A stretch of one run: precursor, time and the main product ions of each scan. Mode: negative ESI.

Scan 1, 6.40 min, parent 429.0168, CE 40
(408.990 92)|(388.985 100)|(368.981 91)|(360.992 70)|(348.992 55)|(340.982 78)|(328.988 48)|(320.998 33)|(304.998 40)|(302.984 76)|(300.988 71)|(290.987 34)|(264.989 65)|(256.984 38)|(252.986 72)|(240.989 39)|(228.989 51)|(224.996 35)|(218.762 91)|(190.992 30)|(116.927 39)|(78.958 38)

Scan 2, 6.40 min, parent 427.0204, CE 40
(406.996 37)|(386.996 35)|(366.984 36)|(358.992 100)|(346.992 26)|(342.958 36)|(340.984 14)|(338.990 16)|(326.984 29)|(318.984 17)|(302.985 13)|(290.986 25)|(282.999 22)|(280.983 12)|(268.943 14)|(262.993 15)|(252.990 15)|(250.993 13)|(249.098 12)|(248.098 24)|(234.999 12)|(214.991 12)

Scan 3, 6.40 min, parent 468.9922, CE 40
(449.017 17)|(428.990 15)|(409.003 13)|(388.994 20)|(368.995 16)|(364.981 12)|(348.992 12)|(345.018 30)|(344.973 11)|(328.986 10)|(325.009 53)|(316.984 10)|(305.002 72)|(300.990 12)|(284.995 75)|(278.986 32)|(266.986 20)|(264.989 100)|(216.989 10)|(214.991 10)|(112.984 11)|(92.995 12)

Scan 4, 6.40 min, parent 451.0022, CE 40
(451.004 100)|(430.991 38)|(418.964 25)|(390.988 45)|(370.988 31)|(350.991 31)|(346.990 49)|(342.984 21)|(327.024 23)|(326.985 57)|(307.018 35)|(306.982 81)|(302.988 26)|(287.013 41)|(278.984 57)|(276.989 19)|(267.009 54)|(260.997 23)|(246.999 66)|(240.989 61)|(228.990 29)|(226.992 43)

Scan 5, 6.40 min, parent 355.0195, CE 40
(334.994 78)|(314.983 100)|(306.979 23)|(294.982 54)|(274.994 43)|(266.984 62)|(264.990 18)|(254.988 16)|(247.002 19)|(244.982 17)|(240.989 23)|(231.006 31)|(228.989 41)|(226.992 32)|(220.048 16)|(218.987 18)|(216.988 24)|(210.998 39)|(204.989 22)|(190.992 24)|(178.992 18)|(154.992 17)

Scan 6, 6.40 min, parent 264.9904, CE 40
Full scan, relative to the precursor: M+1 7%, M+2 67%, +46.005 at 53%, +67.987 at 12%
(264.989 100)|(247.150 2)|(246.146 3)|(244.982 48)|(244.132 4)|(224.996 7)|(220.087 4)|(216.989 46)|(214.992 4)|(205.007 2)|(204.990 3)|(197.001 5)|(194.987 4)|(185.000 2)|(178.992 25)|(176.996 7)|(166.991 3)|(128.995 6)|(116.994 3)|(112.984 3)|(79.956 3)|(68.994 2)

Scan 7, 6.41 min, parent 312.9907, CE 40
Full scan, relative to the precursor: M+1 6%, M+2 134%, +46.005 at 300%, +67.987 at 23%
(312.986 100)|(292.986 67)|(272.995 64)|(264.988 25)|(252.988 74)|(248.996 6)|(244.982 32)|(242.985 34)|(233.004 7)|(228.988 11)|(226.993 10)|(224.997 8)|(216.988 29)|(206.987 11)|(204.990 6)|(185.001 6)|(178.992 29)|(176.996 8)|(140.995 10)|(130.991 6)|(116.995 9)|(92.995 22)

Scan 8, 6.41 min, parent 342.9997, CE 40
(322.992 72)|(314.987 10)|(302.983 100)|(283.000 30)|(282.981 17)|(274.995 13)|(274.887 12)|(266.986 14)|(262.993 37)|(256.983 21)|(255.008 12)|(252.990 12)|(242.986 15)|(234.999 23)|(228.990 14)|(216.989 24)|(214.992 21)|(206.897 40)|(138.909 16)|(112.985 12)|(92.994 14)|(68.995 15)

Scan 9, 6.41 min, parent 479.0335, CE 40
(459.005 99)|(439.003 75)|(418.999 69)|(398.996 70)|(378.988 41)|(355.017 43)|(352.984 47)|(350.987 45)|(338.985 41)|(334.996 67)|(330.999 41)|(315.007 66)|(306.982 39)|(302.988 65)|(294.999 97)|(290.989 41)|(274.994 100)|(264.991 70)|(246.998 97)|(226.993 69)|(206.897 72)|(92.994 40)

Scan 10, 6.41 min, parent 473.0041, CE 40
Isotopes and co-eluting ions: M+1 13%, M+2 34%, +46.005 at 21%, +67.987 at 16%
(473.005 70)|(452.999 36)|(432.992 45)|(412.993 29)|(405.002 12)|(392.987 31)|(389.000 12)|(372.994 17)|(368.994 43)|(364.985 24)|(348.987 49)|(328.982 100)|(326.986 13)|(324.993 15)|(304.988 15)|(298.992 13)|(278.987 24)|(276.989 15)|(252.989 17)|(240.988 19)|(204.989 13)|(112.985 12)

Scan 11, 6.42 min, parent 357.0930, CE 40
(336.988 64)|(316.981 100)|(311.087 35)|(296.997 37)|(290.985 19)|(289.106 43)|(288.987 20)|(276.988 42)|(268.983 32)|(266.986 68)|(256.979 13)|(252.988 12)|(243.100 65)|(240.988 32)|(228.987 13)|(221.118 35)|(204.990 12)|(202.992 15)|(154.991 12)|(116.995 17)|(112.984 26)|(92.995 16)

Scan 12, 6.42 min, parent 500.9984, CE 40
(481.004 20)|(440.992 19)|(400.994 21)|(396.993 16)|(377.029 17)|(376.978 16)|(360.990 20)|(357.022 48)|(356.976 29)|(352.986 15)|(337.008 62)|(328.984 27)|(326.986 16)|(317.003 77)|(306.981 17)|(296.995 100)|(290.986 50)|(276.989 96)|(264.989 16)|(260.994 15)|(240.988 24)|(219.250 58)

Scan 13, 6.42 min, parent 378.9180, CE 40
(360.990 15)|(358.990 42)|(338.983 40)|(318.977 39)|(311.087 30)|(298.991 14)|(290.985 51)|(286.973 10)|(271.000 13)|(268.983 11)|(264.159 8)|(252.988 15)|(250.992 12)|(243.100 52)|(242.943 22)|(240.989 15)|(202.993 10)|(174.955 100)|(146.960 51)|(118.965 8)|(112.984 22)|(68.994 11)

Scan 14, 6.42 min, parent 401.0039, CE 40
(380.991 54)|(360.988 53)|(352.987 15)|(340.981 100)|(320.996 26)|(314.988 16)|(300.987 27)|(296.997 31)|(294.983 13)|(292.982 21)|(290.985 38)|(280.985 15)|(276.991 37)|(266.985 27)|(264.988 27)|(256.984 48)|(252.987 20)|(248.996 15)|(228.989 40)|(218.847 18)|(216.989 15)|(178.992 14)

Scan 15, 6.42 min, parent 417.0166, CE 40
(396.991 90)|(376.986 98)|(356.985 99)|(336.989 78)|(328.987 36)|(316.981 59)|(313.005 29)|(308.995 35)|(293.000 41)|(290.984 98)|(288.988 81)|(272.997 84)|(266.987 39)|(252.988 91)|(248.996 40)|(240.988 66)|(228.989 54)|(218.119 100)|(216.989 44)|(202.993 29)|(178.992 32)|(135.044 50)

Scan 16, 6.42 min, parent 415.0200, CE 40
(394.996 83)|(374.989 95)|(354.981 82)|(334.990 81)|(328.984 25)|(326.985 58)|(314.985 100)|(306.978 48)|(290.983 64)|(288.990 30)|(278.986 27)|(270.999 58)|(268.983 51)|(266.987 31)|(258.999 23)|(250.993 52)|(240.988 59)|(238.993 34)|(222.998 37)|(216.989 24)|(202.992 35)|(190.992 24)

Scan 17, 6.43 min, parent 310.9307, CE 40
(290.983 60)|(271.003 18)|(265.162 7)|(264.158 33)|(250.994 24)|(243.100 100)|(242.943 6)|(242.176 26)|(240.988 13)|(230.986 9)|(225.149 7)|(223.000 11)|(216.989 6)|(209.155 6)|(204.989 8)|(202.992 15)|(181.159 7)|(174.955 83)|(146.960 47)|(143.107 27)|(118.965 6)|(68.995 7)

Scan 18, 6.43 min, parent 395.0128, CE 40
(374.995 69)|(354.982 74)|(334.990 64)|(326.986 33)|(314.984 100)|(306.978 38)|(290.987 19)|(288.988 24)|(278.988 21)|(274.994 17)|(270.999 23)|(268.983 33)|(264.990 17)|(250.993 25)|(246.999 17)|(240.990 49)|(238.994 17)|(227.201 57)|(202.993 20)|(190.928 30)|(146.937 24)|(102.948 20)

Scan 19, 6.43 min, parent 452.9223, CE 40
(432.990 17)|(413.003 12)|(392.988 14)|(372.994 13)|(364.984 9)|(352.982 18)|(348.992 8)|(328.981 18)|(324.992 10)|(304.986 6)|(288.989 14)|(285.207 13)|(278.985 7)|(276.991 11)|(268.985 10)|(260.995 7)|(248.960 33)|(240.989 12)|(180.972 20)|(112.984 100)|(92.995 7)|(68.994 7)

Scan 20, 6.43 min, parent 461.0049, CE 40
(461.000 100)|(440.994 40)|(420.986 42)|(400.990 35)|(380.975 40)|(360.994 22)|(352.988 27)|(340.983 21)|(332.992 15)|(316.988 25)|(314.988 34)|(296.993 20)|(292.986 19)|(276.988 27)|(274.994 16)|(268.985 24)|(264.991 39)|(252.989 16)|(240.990 31)|(236.997 17)|(202.993 16)|(92.995 17)

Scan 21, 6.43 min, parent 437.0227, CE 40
(437.020 29)|(418.960 97)|(416.990 28)|(396.995 19)|(376.993 31)|(356.997 20)|(336.990 23)|(313.970 20)|(313.011 26)|(312.977 100)|(311.974 84)|(293.003 40)|(290.984 21)|(288.988 19)|(272.996 72)|(270.923 32)|(266.986 28)|(252.989 67)|(218.986 18)|(216.989 17)|(96.959 19)|(79.956 33)

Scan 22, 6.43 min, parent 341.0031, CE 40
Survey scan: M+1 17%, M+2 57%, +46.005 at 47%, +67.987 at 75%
(320.999 85)|(300.989 100)|(290.986 24)|(280.980 59)|(273.075 11)|(272.997 37)|(261.001 12)|(257.005 21)|(254.985 58)|(252.989 93)|(240.990 13)|(236.995 48)|(232.984 12)|(230.987 17)|(216.989 69)|(214.991 19)|(204.989 23)|(192.989 15)|(166.992 14)|(116.994 13)|(92.995 20)|(68.994 18)

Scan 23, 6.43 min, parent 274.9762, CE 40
(274.977 100)|(254.984 73)|(243.100 9)|(235.002 16)|(234.978 5)|(226.992 19)|(219.938 9)|(214.992 20)|(208.984 11)|(206.987 18)|(206.897 31)|(204.990 5)|(178.992 13)|(174.982 10)|(158.987 60)|(156.920 8)|(140.995 9)|(138.909 12)|(130.991 39)|(108.989 5)|(92.995 77)|(68.995 13)

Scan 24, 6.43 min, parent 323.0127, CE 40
(302.982 100)|(283.004 24)|(282.981 62)|(274.994 8)|(262.993 42)|(256.984 10)|(254.982 26)|(252.989 14)|(242.986 24)|(236.996 11)|(234.999 27)|(219.007 12)|(218.147 22)|(216.989 61)|(214.992 24)|(198.999 15)|(178.992 19)|(166.992 14)|(154.992 9)|(116.995 13)|(92.995 13)|(68.995 9)

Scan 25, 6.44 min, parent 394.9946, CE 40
(374.990 91)|(354.984 84)|(334.989 72)|(326.983 27)|(314.984 100)|(306.977 39)|(294.999 25)|(290.987 19)|(288.988 22)|(286.995 18)|(278.984 29)|(274.994 17)|(268.983 29)|(264.990 18)|(250.994 20)|(240.989 56)|(238.992 24)|(227.201 57)|(202.992 17)|(190.928 22)|(146.938 30)|(102.948 23)

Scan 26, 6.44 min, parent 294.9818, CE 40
(294.982 100)|(275.014 15)|(274.994 52)|(266.986 44)|(255.010 16)|(254.982 72)|(247.000 14)|(244.984 16)|(235.003 33)|(234.979 14)|(230.985 74)|(228.989 36)|(226.992 37)|(219.092 22)|(216.989 16)|(214.992 23)|(206.987 27)|(178.992 33)|(158.977 28)|(140.995 16)|(130.983 15)|(68.995 12)

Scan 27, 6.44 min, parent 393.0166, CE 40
(372.993 90)|(352.981 100)|(332.995 78)|(324.989 31)|(312.988 72)|(306.979 36)|(304.986 22)|(302.985 34)|(292.981 65)|(288.992 21)|(276.990 23)|(268.985 23)|(266.987 25)|(264.988 73)|(256.984 20)|(240.988 35)|(221.061 31)|(216.989 23)|(178.993 20)|(116.927 67)|(92.994 20)|(68.995 25)

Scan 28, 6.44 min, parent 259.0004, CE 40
(238.993 100)|(230.985 55)|(219.007 10)|(218.987 64)|(211.000 23)|(199.000 17)|(195.004 7)|(192.989 98)|(191.012 9)|(190.992 69)|(190.928 9)|(178.992 11)|(174.998 25)|(154.991 23)|(152.995 10)|(146.938 23)|(142.992 23)|(140.995 15)|(116.994 9)|(102.948 28)|(92.995 15)|(68.995 11)

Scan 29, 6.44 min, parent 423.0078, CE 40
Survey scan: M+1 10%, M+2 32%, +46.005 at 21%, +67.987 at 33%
(402.995 28)|(382.996 29)|(377.256 11)|(376.251 80)|(362.985 30)|(358.995 14)|(342.978 35)|(339.006 14)|(322.996 11)|(319.000 36)|(314.985 26)|(302.988 12)|(298.992 68)|(278.986 100)|(276.991 10)|(274.994 12)|(266.987 12)|(264.990 12)|(255.234 10)|(248.996 12)|(228.988 15)|(92.995 11)

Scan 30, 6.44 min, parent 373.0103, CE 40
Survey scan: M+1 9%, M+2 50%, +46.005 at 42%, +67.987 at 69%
(358.213 14)|(357.015 5)|(352.982 17)|(332.999 14)|(318.182 4)|(316.167 18)|(312.990 14)|(304.982 5)|(292.983 13)|(290.188 34)|(289.179 19)|(284.995 4)|(269.003 10)|(266.986 12)|(264.988 14)|(248.995 13)|(232.109 100)|(228.989 17)|(216.989 8)|(178.992 4)|(124.076 5)|(101.060 8)

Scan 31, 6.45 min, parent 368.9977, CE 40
(368.992 100)|(348.988 60)|(328.981 87)|(308.997 27)|(302.985 12)|(300.988 16)|(288.988 37)|(284.994 8)|(282.978 12)|(280.981 14)|(278.984 15)|(268.979 14)|(264.990 22)|(252.988 18)|(244.982 16)|(240.987 17)|(216.989 24)|(214.991 8)|(205.007 8)|(178.992 12)|(166.991 8)|(164.926 9)

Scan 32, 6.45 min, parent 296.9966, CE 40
(296.998 97)|(276.989 56)|(268.986 4)|(256.983 65)|(248.997 21)|(240.990 4)|(236.994 6)|(230.985 10)|(228.988 42)|(220.094 7)|(209.002 4)|(197.058 11)|(190.992 11)|(188.996 5)|(180.989 20)|(178.992 6)|(140.995 7)|(122.985 4)|(116.994 9)|(78.958 100)|(71.049 6)|(68.995 6)

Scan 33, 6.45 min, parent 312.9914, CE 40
(292.986 93)|(272.995 92)|(264.989 37)|(252.988 100)|(244.983 40)|(242.985 25)|(233.003 10)|(228.989 15)|(226.993 12)|(224.996 11)|(222.999 7)|(216.989 32)|(214.993 7)|(212.997 7)|(209.154 8)|(206.988 14)|(202.993 7)|(178.992 33)|(176.996 8)|(140.994 17)|(128.995 8)|(92.995 20)

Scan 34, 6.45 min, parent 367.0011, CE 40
(346.991 89)|(326.984 92)|(318.984 16)|(306.977 100)|(298.993 14)|(290.987 18)|(286.991 28)|(278.983 39)|(276.990 16)|(266.990 22)|(263.013 15)|(258.999 25)|(243.006 16)|(240.989 54)|(238.991 22)|(222.999 32)|(216.989 18)|(202.993 28)|(198.999 16)|(190.993 13)|(178.992 16)|(116.995 14)

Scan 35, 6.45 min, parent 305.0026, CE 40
(284.996 54)|(264.988 100)|(256.982 18)|(254.984 6)|(244.982 47)|(236.996 7)|(228.988 9)|(224.997 11)|(218.831 12)|(216.989 47)|(214.993 9)|(198.998 6)|(197.002 6)|(194.987 6)|(190.992 7)|(178.992 30)|(174.955 23)|(166.992 6)|(154.991 11)|(146.960 18)|(128.994 6)|(68.995 9)

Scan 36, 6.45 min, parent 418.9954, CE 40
(398.995 12)|(378.988 15)|(374.245 100)|(358.987 10)|(338.984 13)|(334.994 5)|(330.984 4)|(318.984 6)|(314.986 11)|(302.986 7)|(298.995 5)|(295.016 4)|(294.981 10)|(290.984 8)|(275.014 6)|(266.985 13)|(264.990 5)|(255.007 9)|(234.998 9)|(228.988 8)|(216.988 6)|(214.992 7)

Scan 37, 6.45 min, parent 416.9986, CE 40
(416.995 100)|(396.993 65)|(376.981 63)|(356.986 54)|(336.988 38)|(328.981 31)|(326.987 16)|(316.982 36)|(308.994 22)|(293.005 26)|(290.984 60)|(288.986 32)|(272.997 54)|(268.985 16)|(266.986 19)|(252.988 48)|(248.996 26)|(240.988 44)|(228.988 23)|(218.922 46)|(216.989 26)|(178.993 19)

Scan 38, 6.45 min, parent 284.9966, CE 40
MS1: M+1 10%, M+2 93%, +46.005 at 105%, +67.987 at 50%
(268.943 29)|(266.963 5)|(264.988 100)|(256.984 9)|(244.983 81)|(236.995 6)|(224.995 9)|(220.984 6)|(217.045 9)|(216.988 67)|(214.992 7)|(210.955 5)|(197.002 8)|(183.913 5)|(178.992 43)|(176.995 6)|(166.992 7)|(154.991 5)|(149.060 16)|(128.995 6)|(116.995 7)|(115.920 7)

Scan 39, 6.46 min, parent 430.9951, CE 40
(430.995 100)|(410.998 50)|(390.985 55)|(370.988 45)|(350.984 43)|(342.984 22)|(330.978 36)|(326.988 22)|(314.986 18)|(310.993 17)|(306.983 24)|(302.985 48)|(290.988 17)|(278.984 28)|(267.009 16)|(264.988 25)|(246.999 19)|(240.990 23)|(238.993 16)|(226.992 20)|(222.999 17)|(68.995 17)

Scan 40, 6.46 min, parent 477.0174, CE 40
(457.000 100)|(437.003 79)|(416.995 93)|(396.992 90)|(376.987 87)|(340.985 29)|(332.998 72)|(330.981 43)|(328.987 40)|(326.988 48)|(323.695 30)|(320.998 29)|(312.990 49)|(302.986 54)|(300.988 49)|(292.986 58)|(288.991 52)|(284.995 39)|(264.990 90)|(240.989 38)|(226.992 32)|(92.995 29)

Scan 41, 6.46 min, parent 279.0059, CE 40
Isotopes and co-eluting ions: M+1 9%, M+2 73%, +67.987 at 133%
(259.001 85)|(251.024 18)|(238.993 100)|(233.115 18)|(231.008 26)|(230.986 9)|(228.989 14)|(223.028 7)|(218.987 56)|(218.009 23)|(211.133 33)|(210.998 34)|(202.993 9)|(192.988 12)|(190.992 59)|(152.995 7)|(149.060 9)|(140.995 10)|(116.995 18)|(96.959 32)|(92.994 15)|(68.995 6)

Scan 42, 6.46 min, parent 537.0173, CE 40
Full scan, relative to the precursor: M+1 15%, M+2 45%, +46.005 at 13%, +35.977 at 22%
(537.011 55)|(517.014 37)|(497.001 17)|(476.997 18)|(457.001 16)|(436.988 14)|(433.007 18)|(413.002 45)|(392.993 60)|(372.988 86)|(352.981 100)|(350.993 13)|(324.993 16)|(322.993 16)|(302.987 43)|(274.995 13)|(218.077 14)|(218.041 15)|(218.002 50)|(192.990 14)|(112.984 18)|(78.957 14)

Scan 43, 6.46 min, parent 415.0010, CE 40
(415.000 100)|(394.996 52)|(374.988 56)|(354.980 54)|(346.993 16)|(334.991 50)|(328.981 23)|(326.983 30)|(314.984 56)|(306.984 20)|(290.986 29)|(288.989 23)|(286.994 17)|(278.987 18)|(270.999 29)|(268.983 27)|(266.987 17)|(250.995 31)|(240.988 39)|(238.992 16)|(222.999 20)|(218.906 30)

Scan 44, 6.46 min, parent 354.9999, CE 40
(334.991 65)|(314.984 100)|(306.978 19)|(294.982 41)|(274.993 42)|(266.985 59)|(264.988 18)|(248.996 15)|(247.000 18)|(244.984 15)|(240.990 20)|(231.007 21)|(228.988 47)|(226.991 21)|(219.768 22)|(218.986 22)|(216.990 23)|(210.997 18)|(204.989 22)|(190.992 23)|(178.992 16)|(68.994 13)

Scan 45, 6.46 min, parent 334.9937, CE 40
(334.989 100)|(314.984 86)|(306.979 12)|(294.977 66)|(274.992 28)|(266.985 58)|(264.990 13)|(254.985 12)|(248.994 11)|(246.999 15)|(244.983 18)|(228.988 46)|(226.992 18)|(218.986 17)|(218.934 21)|(216.989 19)|(190.991 12)|(178.992 13)|(170.986 14)|(154.991 10)|(130.943 24)|(115.920 26)

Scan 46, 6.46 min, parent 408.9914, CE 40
(408.989 100)|(388.989 44)|(368.983 44)|(348.988 37)|(341.061 17)|(340.981 27)|(328.981 37)|(324.987 23)|(320.991 9)|(308.998 21)|(304.982 67)|(302.984 24)|(300.989 27)|(290.986 15)|(288.989 21)|(280.980 20)|(273.074 13)|(264.989 15)|(252.988 26)|(240.987 8)|(219.801 26)|(216.988 12)

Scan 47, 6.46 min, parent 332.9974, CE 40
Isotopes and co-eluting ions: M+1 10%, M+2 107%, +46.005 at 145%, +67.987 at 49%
(312.993 100)|(292.987 79)|(284.997 29)|(272.999 96)|(266.986 82)|(264.988 100)|(252.988 85)|(248.995 36)|(244.981 44)|(228.988 40)|(226.993 31)|(216.989 67)|(206.987 16)|(202.993 15)|(178.992 44)|(176.996 14)|(140.996 21)|(128.995 17)|(116.995 21)|(112.985 21)|(92.995 15)|(68.995 15)

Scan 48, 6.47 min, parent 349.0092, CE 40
(328.979 100)|(308.996 51)|(300.990 12)|(288.988 65)|(282.981 13)|(280.979 16)|(278.986 15)|(268.982 50)|(264.989 17)|(260.995 9)|(252.988 18)|(244.983 16)|(240.988 47)|(238.993 7)|(232.982 7)|(221.002 7)|(216.989 20)|(205.008 8)|(202.992 13)|(178.993 8)|(116.995 8)|(92.995 8)

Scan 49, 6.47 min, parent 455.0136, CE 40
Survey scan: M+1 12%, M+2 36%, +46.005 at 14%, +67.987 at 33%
(434.995 30)|(414.989 27)|(394.993 30)|(374.984 27)|(354.979 25)|(351.005 27)|(346.991 14)|(330.998 55)|(328.985 9)|(326.984 27)|(310.992 57)|(302.987 9)|(290.986 100)|(288.991 14)|(287.223 77)|(276.990 11)|(240.988 23)|(222.999 9)|(218.962 31)|(218.936 9)|(112.985 16)|(92.994 9)

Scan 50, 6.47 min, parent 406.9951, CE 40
(406.997 100)|(386.989 53)|(366.978 61)|(346.988 46)|(338.989 12)|(326.983 48)|(318.978 24)|(316.984 12)|(307.000 16)|(302.989 17)|(290.984 26)|(280.982 18)|(276.989 13)|(266.987 15)|(254.986 14)|(252.989 20)|(240.989 11)|(238.992 12)|(216.989 12)|(152.995 19)|(92.995 20)|(68.995 14)

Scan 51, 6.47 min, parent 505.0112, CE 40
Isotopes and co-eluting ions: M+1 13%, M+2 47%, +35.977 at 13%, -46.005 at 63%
(505.005 46)|(485.005 27)|(465.001 25)|(444.993 14)|(424.984 14)|(421.004 15)|(404.982 15)|(401.003 26)|(380.993 41)|(376.989 12)|(360.987 53)|(340.982 100)|(331.003 10)|(316.986 21)|(290.986 52)|(288.987 12)|(264.989 16)|(252.987 10)|(240.988 14)|(221.147 24)|(216.989 10)|(92.995 10)

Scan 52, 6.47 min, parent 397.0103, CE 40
(376.993 90)|(356.984 100)|(351.216 26)|(336.988 76)|(329.233 34)|(328.979 40)|(316.982 69)|(308.996 30)|(306.982 24)|(296.997 32)|(290.985 100)|(288.987 58)|(276.987 34)|(272.995 30)|(268.981 49)|(252.986 36)|(240.988 75)|(219.819 30)|(202.992 27)|(192.928 51)|(146.922 29)|(90.932 53)

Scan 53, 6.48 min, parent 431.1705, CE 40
(410.999 69)|(390.977 100)|(370.990 65)|(350.983 64)|(342.986 32)|(340.987 30)|(330.985 55)|(326.988 29)|(314.987 34)|(306.978 43)|(302.984 67)|(278.987 38)|(267.009 27)|(264.987 44)|(246.999 44)|(240.990 36)|(228.989 30)|(226.993 27)|(222.999 27)|(190.992 24)|(92.995 26)|(78.958 38)

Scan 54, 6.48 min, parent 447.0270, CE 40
(426.988 32)|(406.986 24)|(386.989 30)|(366.982 24)|(346.989 16)|(340.984 18)|(338.988 16)|(326.988 13)|(318.981 12)|(302.988 18)|(298.990 37)|(290.983 21)|(283.001 25)|(262.994 18)|(252.990 17)|(242.944 46)|(234.999 14)|(219.280 13)|(219.254 22)|(214.992 13)|(174.955 100)|(146.960 48)

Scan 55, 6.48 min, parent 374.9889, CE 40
(374.993 9)|(358.212 12)|(354.988 8)|(334.990 7)|(316.166 15)|(314.987 8)|(291.190 7)|(290.187 35)|(289.180 21)|(233.112 17)|(232.109 100)|(124.075 6)|(102.955 6)|(101.060 10)

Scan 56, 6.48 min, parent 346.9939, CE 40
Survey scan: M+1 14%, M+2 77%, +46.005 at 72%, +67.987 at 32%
(346.991 100)|(326.984 57)|(306.978 71)|(298.990 5)|(286.991 14)|(278.984 34)|(276.988 6)|(266.983 14)|(259.001 13)|(256.982 7)|(240.989 34)|(238.990 13)|(228.988 6)|(226.991 5)|(222.997 8)|(222.867 8)|(218.985 9)|(202.990 6)|(190.990 8)|(116.994 7)|(112.984 12)|(68.994 7)

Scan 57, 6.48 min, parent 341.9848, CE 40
(341.984 100)|(322.990 15)|(322.000 4)|(302.984 17)|(301.990 6)|(283.001 4)|(281.987 4)|(274.884 4)|(274.078 6)|(266.984 4)|(262.992 5)|(256.983 4)|(252.986 3)|(234.998 3)|(230.086 4)|(216.988 5)|(206.897 8)|(138.909 4)|(121.991 8)|(91.980 13)|(64.969 45)|(63.961 13)

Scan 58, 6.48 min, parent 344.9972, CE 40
(324.995 85)|(316.984 20)|(304.988 72)|(296.996 16)|(284.998 75)|(280.981 31)|(278.985 31)|(276.987 41)|(266.987 15)|(264.987 100)|(256.982 46)|(240.988 24)|(238.993 12)|(228.988 31)|(226.993 11)|(219.165 25)|(218.988 18)|(216.989 10)|(214.993 11)|(190.992 19)|(188.997 10)|(116.994 11)

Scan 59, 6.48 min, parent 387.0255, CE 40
(366.989 100)|(346.988 77)|(326.982 84)|(318.984 24)|(316.980 26)|(306.985 42)|(302.985 36)|(290.986 33)|(286.993 28)|(282.980 70)|(278.982 34)|(266.989 19)|(263.014 29)|(258.998 22)|(254.984 26)|(243.006 38)|(240.988 37)|(222.999 40)|(218.221 63)|(216.988 41)|(202.993 27)|(92.995 19)

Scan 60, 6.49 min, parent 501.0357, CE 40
(480.995 17)|(460.996 25)|(440.992 17)|(420.986 16)|(400.999 26)|(396.992 17)|(380.997 17)|(376.980 15)|(357.022 38)|(356.973 15)|(337.008 55)|(328.982 16)|(317.002 62)|(310.994 18)|(296.995 100)|(290.984 51)|(276.989 62)|(246.999 15)|(240.989 30)|(226.993 15)|(216.990 16)|(92.995 14)

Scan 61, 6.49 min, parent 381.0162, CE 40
(360.987 55)|(340.980 100)|(320.996 46)|(312.987 15)|(300.988 43)|(294.981 13)|(292.985 13)|(290.985 38)|(280.979 20)|(276.990 11)|(272.996 19)|(266.985 15)|(264.989 22)|(256.983 14)|(252.988 33)|(244.985 11)|(228.988 21)|(219.212 9)|(216.989 12)|(214.992 9)|(178.992 10)|(116.994 9)

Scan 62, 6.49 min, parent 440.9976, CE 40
(440.996 99)|(420.997 43)|(400.984 48)|(380.975 51)|(360.991 35)|(356.997 17)|(352.986 26)|(340.989 25)|(336.988 50)|(316.982 100)|(314.984 34)|(312.991 29)|(300.988 17)|(292.984 31)|(266.985 75)|(264.989 30)|(248.996 18)|(228.989 18)|(216.989 17)|(174.955 20)|(152.995 19)|(116.994 25)

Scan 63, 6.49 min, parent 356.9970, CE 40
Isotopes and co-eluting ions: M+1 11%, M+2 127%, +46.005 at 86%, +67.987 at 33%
(336.988 71)|(316.980 100)|(296.997 38)|(290.986 21)|(288.989 21)|(276.987 32)|(268.982 35)|(266.986 63)|(256.984 12)|(250.993 8)|(248.995 9)|(240.989 37)|(228.990 10)|(220.983 12)|(218.146 23)|(208.984 8)|(204.989 10)|(202.992 11)|(154.992 14)|(116.995 18)|(112.984 8)|(92.995 25)

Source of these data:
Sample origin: Edwardsiella tarda
Acquired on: Agilent 6470A
This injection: medium: M9 minimal medium; treatment: exogenous L-arginine; time: 5 h; strain: ATCC 15947; material: Bacterial cells; sample source: Wild-type
Title: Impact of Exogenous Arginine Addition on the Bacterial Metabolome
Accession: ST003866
